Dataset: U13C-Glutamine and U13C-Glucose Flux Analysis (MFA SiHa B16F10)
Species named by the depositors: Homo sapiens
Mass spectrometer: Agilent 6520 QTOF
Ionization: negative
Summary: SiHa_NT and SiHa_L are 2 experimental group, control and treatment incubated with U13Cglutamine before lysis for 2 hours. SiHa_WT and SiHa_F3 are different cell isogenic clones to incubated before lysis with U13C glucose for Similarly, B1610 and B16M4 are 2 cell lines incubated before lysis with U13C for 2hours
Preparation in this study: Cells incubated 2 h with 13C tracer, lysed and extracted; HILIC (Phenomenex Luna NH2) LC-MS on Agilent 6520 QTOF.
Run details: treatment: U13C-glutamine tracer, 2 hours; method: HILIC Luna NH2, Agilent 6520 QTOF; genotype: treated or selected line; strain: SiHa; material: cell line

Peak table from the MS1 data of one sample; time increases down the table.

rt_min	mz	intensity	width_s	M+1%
10.13	144.032	1.0e3	20	-
10.14	439.168	2.4e3	13	42
10.14	253.024	1.3e3	13	-
10.14	171.138	1.2e3	36	-
10.14	192.068	1.2e3	27	-
10.16	276.064	2.6e3	16	-
10.16	405.156	2.6e3	58	-
10.16	465.172	1.9e3	33	-
10.16	227.201	1.7e3	132	-
10.16	240.084	1.6e3	18	-
10.18	226.089	2.6e3	21	-
10.18	211.074	1.9e3	60	-
10.18	444.204	1.5e3	13	-
10.18	172.063	1.4e3	35	-
10.18	395.152	1.3e3	16	-
10.18	399.058	1.3e3	19	-
10.18	143.107	1.1e3	25	-
10.18	549.178	1.1e3	13	-
10.18	137.036	1.1e3	13	-
10.19	522.279	1.3e3	23	-
10.19	180.066	1.1e3	13	-
10.19	272.013	9.9e2	11	-
10.21	300.106	1.3e3	12	-
10.21	257.078	1.2e3	7	-
10.21	331.114	1.1e3	12	-
10.23	208.067	2.1e3	8	-
10.24	216.086	2.5e3	26	-
10.24	392.070	2.4e3	27	-
10.28	157.123	1.6e3	133	-
10.28	164.037	1.6e3	22	-
10.29	345.108	1.6e3	14	-
10.29	352.163	1.5e3	7	-
10.31	373.115	1.2e3	24	-
10.33	439.166	1.4e3	9	-
10.33	129.044	1.0e3	14	-
10.34	309.110	1.2e3	25	-
10.38	154.175	1.0e3	48	-
10.41	331.107	1.3e3	31	-
10.41	132.058	1.3e3	9	-
10.41	406.155	1.1e3	5	-
10.43	327.018	1.2e3	7	-
10.43	137.034	1.1e3	33	-
10.43	140.013	1.0e3	33	-
10.43	153.999	1.0e3	18	-
10.44	304.063	1.8e3	56	-
10.44	392.290	1.3e3	91	-
10.44	307.018	1.0e3	21	-
10.48	345.097	2.1e3	12	-
10.48	253.020	1.5e3	31	-
10.49	215.046	1.5e3	30	-
10.49	263.004	1.4e3	53	-
10.49	290.063	1.0e3	39	-
10.51	174.958	2.7e3	12	-
10.51	248.045	1.3e3	17	-
10.51	176.931	1.1e3	7	-
10.51	171.138	1.0e3	36	-
10.53	274.053	2.4e3	64	-
10.53	192.069	1.4e3	25	-
10.53	334.142	1.2e3	64	-
10.54	234.922	1.1e3	11	-
10.56	261.123	1.1e3	33	-
10.58	327.026	1.1e3	12	-
10.59	248.048	1.1e3	12	-
10.59	443.136	1.1e3	10	-
10.61	116.036	2.5e3	17	-
10.61	287.646	1.2e3	19	-
10.61	286.109	1.0e3	11	-
10.63	289.061	2.1e3	59	-
10.63	74.026	2.0e3	19	-
10.63	329.092	1.0e3	67	-
10.63	842.590	9.9e2	23	-
10.64	465.174	1.2e3	7	-
10.66	442.134	1.1e3	47	-
10.68	261.056	1.8e3	50	-
10.68	276.050	1.2e3	19	-
10.68	265.147	1.2e3	54	-
10.71	233.045	1.8e3	25	-
10.73	217.084	2.3e3	20	-
10.74	215.039	1.1e3	10	-
10.76	285.046	1.6e3	62	-
10.76	222.101	1.4e3	18	-
10.76	186.974	1.3e3	37	-
10.76	744.554	1.1e3	79	-
10.76	203.068	1.0e3	14	-
10.78	345.091	2.3e3	47	-
10.79	187.072	1.4e3	22	-
10.79	331.267	1.4e3	76	28
10.79	176.929	1.1e3	13	-
10.81	155.947	2.7e3	92	-
10.81	192.072	2.0e3	25	-
10.81	234.925	1.1e3	21	-
10.82	288.065	1.3e3	10	-
10.82	291.100	1.0e3	40	-
10.84	210.929	2.8e3	43	-
10.84	177.041	2.1e3	50	-
10.84	389.117	1.4e3	42	-
10.84	327.026	1.4e3	25	-
10.84	288.909	1.4e3	18	-
10.86	331.103	1.0e3	33	-
10.88	275.106	2.0e3	50	-
